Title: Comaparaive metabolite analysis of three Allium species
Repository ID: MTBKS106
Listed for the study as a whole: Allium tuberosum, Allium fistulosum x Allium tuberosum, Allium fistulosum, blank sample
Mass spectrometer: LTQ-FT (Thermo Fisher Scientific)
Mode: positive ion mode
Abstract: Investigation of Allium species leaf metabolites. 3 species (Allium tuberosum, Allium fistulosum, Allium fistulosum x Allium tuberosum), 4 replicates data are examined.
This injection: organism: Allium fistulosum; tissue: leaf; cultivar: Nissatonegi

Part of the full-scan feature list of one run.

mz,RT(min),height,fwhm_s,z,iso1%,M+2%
376.039,46.06,8.9e5,7,-,-,-
380.033,46.06,2.9e5,49,1,19,-
379.039,46.06,1.3e5,26,-,-,-
1132.745,46.09,1.1e5,105,-,-,-
939.600,46.12,1.4e5,77,-,-,-
376.038,46.18,8.4e5,340,-,-,-
674.442,46.18,1.3e5,13,1,38,-
775.522,46.21,1.7e5,69,1,47,15
376.039,46.27,9.0e5,29,-,-,-
378.035,46.27,7.4e5,718,-,-,-
389.112,46.27,5.8e5,31,-,-,-
954.619,46.27,2.7e5,86,1,55,20
937.570,46.27,1.1e5,71,-,-,-
614.477,46.33,1.3e5,73,-,-,-
613.495,46.37,1.6e5,75,1,44,92
775.538,46.40,1.2e6,77,-,-,-
937.592,46.40,8.7e5,75,1,54,-
1101.701,46.40,1.5e5,105,1,65,-
654.512,46.40,1.2e5,71,-,-,-
613.484,46.43,1.8e6,75,1,43,8
777.545,46.43,1.6e5,75,1,13,-
235.181,46.46,6.1e5,7,1,13,-
968.636,46.46,1.2e5,33,1,51,-
613.473,46.49,3.2e5,73,-,-,-
776.542,46.52,6.0e5,77,-,-,-
1118.730,46.52,1.3e5,75,1,64,26
380.034,46.58,2.8e5,11,-,-,-
235.181,46.64,6.7e5,36,-,-,-
463.132,46.67,5.8e5,88,-,-,-
465.128,46.67,1.2e5,252,-,-,-
390.112,46.70,1.7e5,22,-,-,-
583.416,46.70,1.5e5,11,1,46,-
380.034,46.79,2.9e5,13,-,-,-
379.039,46.79,1.4e5,53,-,-,-
376.039,46.88,9.0e5,20,-,-,-
376.040,47.00,7.8e5,7,-,-,-
591.500,47.16,3.2e5,56,-,-,-
753.554,47.19,3.5e5,52,1,49,-
915.607,47.19,1.9e5,54,-,-,-
379.040,47.19,1.2e5,9,-,-,-
235.181,47.28,8.4e5,66,-,-,-
592.503,47.31,1.2e5,54,-,-,-
376.040,47.34,7.4e5,8,-,-,-
463.131,47.47,5.7e5,17,-,-,-
932.634,47.47,1.6e5,55,-,-,-
236.184,47.47,1.1e5,11,-,-,-
609.292,47.72,1.1e5,57,-,-,-
236.184,47.75,1.2e5,30,-,-,-
601.427,47.92,3.5e5,53,-,-,-
464.131,47.92,1.6e5,228,1,13,-
235.181,47.98,8.2e5,19,-,-,-
617.516,47.98,1.2e5,62,1,45,-
465.128,47.98,1.1e5,34,-,-,-
602.430,48.01,1.7e5,51,-,-,-
380.033,48.18,2.6e5,39,-,-,-
609.292,48.18,1.1e5,37,-,-,-
235.181,48.48,7.3e5,7,1,16,-
463.132,48.51,6.3e5,176,1,27,-
379.040,48.51,1.1e5,7,-,-,-
235.181,48.57,8.1e5,36,1,13,-
537.151,48.69,2.7e5,579,1,34,-
465.128,48.69,1.2e5,92,1,23,-
379.039,48.69,1.2e5,43,-,-,-
235.181,48.78,6.9e5,7,-,-,-
235.181,48.84,8.8e5,33,-,-,-
380.033,48.84,2.7e5,27,1,19,-
738.510,49.09,1.1e5,62,1,40,-
380.033,49.14,2.7e5,36,-,-,-
235.181,49.17,8.1e5,7,-,-,-
378.037,49.39,6.5e5,7,1,17,-
236.185,49.39,1.1e5,10,-,-,-
609.292,49.47,1.2e5,26,-,-,-
235.181,49.50,8.5e5,18,1,14,-
782.564,49.58,1.2e5,109,-,-,-
601.427,49.66,4.0e5,23,1,44,10
235.181,49.71,8.9e5,9,-,-,-
599.412,49.71,1.4e5,43,1,27,-
465.128,49.73,1.0e5,59,-,-,-
780.556,49.81,1.1e6,106,1,48,-
780.540,49.86,1.2e5,66,1,51,-
235.181,49.89,8.6e5,11,-,-,-
235.181,50.08,8.6e5,18,-,-,-
609.293,50.19,1.4e5,47,1,27,-
379.039,50.21,1.2e5,30,-,-,-
236.184,50.21,1.2e5,18,-,-,-
380.033,50.24,2.7e5,51,-,-,-
236.183,50.27,1.1e5,8,-,-,-
236.185,50.29,1.0e5,10,-,-,-
376.039,50.32,8.3e5,34,-,-,-
464.131,50.35,1.3e5,21,-,-,-
235.181,50.37,9.1e5,15,1,15,-
379.039,50.37,1.2e5,39,-,-,-
611.170,50.37,1.2e5,473,-,-,-
380.033,50.46,2.3e5,5,-,-,-
235.181,50.48,9.5e5,19,-,-,-
380.033,50.54,2.7e5,13,-,-,-
235.181,50.59,9.6e5,6,-,-,-
376.039,50.59,8.9e5,16,-,-,-
235.181,50.67,8.9e5,14,-,-,-
380.033,50.80,2.7e5,13,1,19,12
235.181,50.86,9.8e5,6,1,15,-
376.039,50.86,8.7e5,13,1,2,6
609.272,50.89,2.5e5,547,-,-,-
380.033,50.91,2.9e5,25,1,18,11
379.039,50.99,1.2e5,7,-,-,-
235.181,51.16,8.3e5,7,-,-,-
732.566,51.19,1.6e5,22,1,43,12
235.181,51.21,9.5e5,16,1,15,-
619.439,51.27,2.3e5,13,1,42,8
379.039,51.30,1.3e5,36,-,-,-
235.181,51.33,1.0e6,13,1,14,-
376.039,51.33,8.6e5,10,-,-,-
519.140,51.33,1.2e5,442,-,-,-
609.293,51.35,1.4e5,146,-,-,-
667.179,51.38,1.1e5,377,-,-,-
376.039,51.47,8.4e5,17,-,-,-
235.181,51.49,9.3e5,9,1,14,-
235.181,51.61,9.6e5,11,-,-,-
380.033,51.61,2.9e5,32,-,-,-
379.039,51.64,1.3e5,24,-,-,-
376.039,51.70,8.3e5,52,-,-,-
235.181,51.79,9.3e5,14,-,-,-
235.181,51.94,9.3e5,11,-,-,-
554.177,51.94,2.4e5,407,1,41,-
732.565,52.03,1.5e5,22,1,47,14
379.039,52.03,1.3e5,52,-,-,-
380.033,52.07,2.4e5,37,-,-,-
236.184,52.07,1.5e5,48,-,-,-
776.236,52.22,1.3e5,234,-,-,-
703.216,52.29,1.0e5,398,-,-,-
235.181,52.32,9.1e5,9,-,-,-
235.181,52.41,9.7e5,9,-,-,-
702.217,52.41,2.2e5,442,-,-,-
235.181,52.56,8.9e5,9,-,-,-
376.039,52.56,7.3e5,7,-,-,-
235.181,52.65,8.9e5,40,1,14,-
1271.738,52.68,1.1e5,141,1,80,37
956.636,52.80,1.5e5,34,1,53,21
615.501,52.80,1.4e5,25,1,34,-
235.181,52.83,8.8e5,15,-,-,-
1139.660,52.98,2.2e5,352,1,67,-
376.039,53.01,6.9e5,84,-,-,-
607.293,53.04,2.9e5,15,1,43,-
379.039,53.10,1.1e5,20,-,-,-
235.181,53.12,8.9e5,16,1,1,-
380.034,53.15,2.0e5,13,1,25,-
716.233,53.15,1.1e5,170,1,51,34
236.184,53.21,1.3e5,17,-,-,-
235.181,53.28,8.8e5,26,-,-,-
583.417,53.28,2.3e5,16,1,45,9
601.427,53.31,2.1e5,13,1,42,10
599.411,53.33,2.9e6,13,1,42,8
599.401,53.33,5.7e5,15,1,33,9
235.181,53.35,8.0e5,7,-,-,-
615.407,53.35,1.3e5,15,1,35,-
794.583,53.54,2.1e5,42,1,51,14
380.033,53.56,2.0e5,10,-,-,-
777.556,53.56,1.3e5,34,1,50,11
615.501,53.59,2.4e5,32,1,36,8
235.181,53.72,7.9e5,5,-,-,-
615.407,53.72,1.9e5,19,1,40,6
583.417,53.72,1.5e5,18,1,42,-
599.411,53.75,4.5e6,16,1,43,8
599.422,53.77,3.5e5,19,1,33,106
599.431,53.77,1.4e5,19,1,34,-
235.181,53.88,8.9e5,10,1,15,-
617.423,53.88,2.1e5,22,1,43,8
379.039,53.88,1.1e5,41,-,-,-
380.033,53.91,2.0e5,12,1,19,-
235.181,53.94,9.2e5,29,1,14,-
1140.664,54.08,1.4e5,73,-,-,-
1123.648,54.08,1.2e5,75,1,62,-
1125.692,54.17,1.4e5,75,1,31,-
1123.685,54.20,6.1e5,75,-,-,-
282.280,54.20,3.2e5,12,1,18,-
609.272,54.23,2.1e5,70,1,30,-
235.181,54.28,8.5e5,7,1,15,-
380.033,54.31,2.2e5,28,-,-,-
235.181,54.34,9.1e5,17,-,-,-
235.181,54.49,9.0e5,19,1,15,-
1124.688,54.49,3.9e5,73,-,-,-
380.033,54.49,2.0e5,19,-,-,-
236.184,54.52,1.3e5,17,-,-,-
642.213,54.69,2.1e5,75,1,32,-
235.181,54.81,1.1e6,20,1,13,-
628.197,54.96,3.7e5,76,-,-,-
630.194,54.96,1.1e5,76,-,-,-
376.038,55.07,1.3e6,9,1,12,84
540.613,55.07,5.7e5,11,3,73,-
380.032,55.07,4.9e5,9,1,18,10
308.000,55.07,3.6e5,11,-,-,-
235.181,55.10,9.2e5,6,-,-,-
540.605,55.10,1.3e5,14,-,-,-
610.275,55.12,1.6e5,17,-,-,-
235.181,55.17,7.1e5,4,1,13,-
308.001,55.19,5.7e5,14,1,13,92
376.040,55.19,4.7e5,7,-,-,-
311.995,55.19,2.1e5,10,1,12,12
818.996,55.31,2.1e5,8,1,25,26
480.985,55.31,1.9e5,15,1,15,43
814.991,55.34,5.4e5,30,1,29,107
235.181,55.34,4.8e5,11,1,14,-
478.988,55.34,1.3e5,20,-,-,-
818.986,55.36,3.0e5,37,1,33,35
812.995,55.36,2.3e5,34,1,25,11
308.001,55.38,5.2e5,6,-,-,-
308.001,55.50,4.9e5,8,-,-,-
308.002,55.57,4.6e5,7,-,-,-
610.276,55.64,1.2e5,14,-,-,-
308.001,55.66,7.6e5,27,1,12,96
235.181,55.66,4.0e5,30,-,-,-
309.999,55.83,7.0e5,9,1,14,3
308.001,56.12,8.2e5,26,1,12,95
235.181,56.12,4.1e5,14,1,14,-
311.995,56.12,3.1e5,60,1,10,11
235.181,56.17,3.8e5,9,1,15,-
309.999,56.29,5.6e5,13,-,-,-
308.002,56.48,5.0e5,12,-,-,-
235.181,56.48,3.6e5,26,-,-,-
309.999,56.65,5.9e5,4,1,10,36
235.181,56.75,2.4e5,6,-,-,-
235.181,56.82,3.1e5,7,1,16,-
311.996,56.84,1.8e5,7,-,-,-
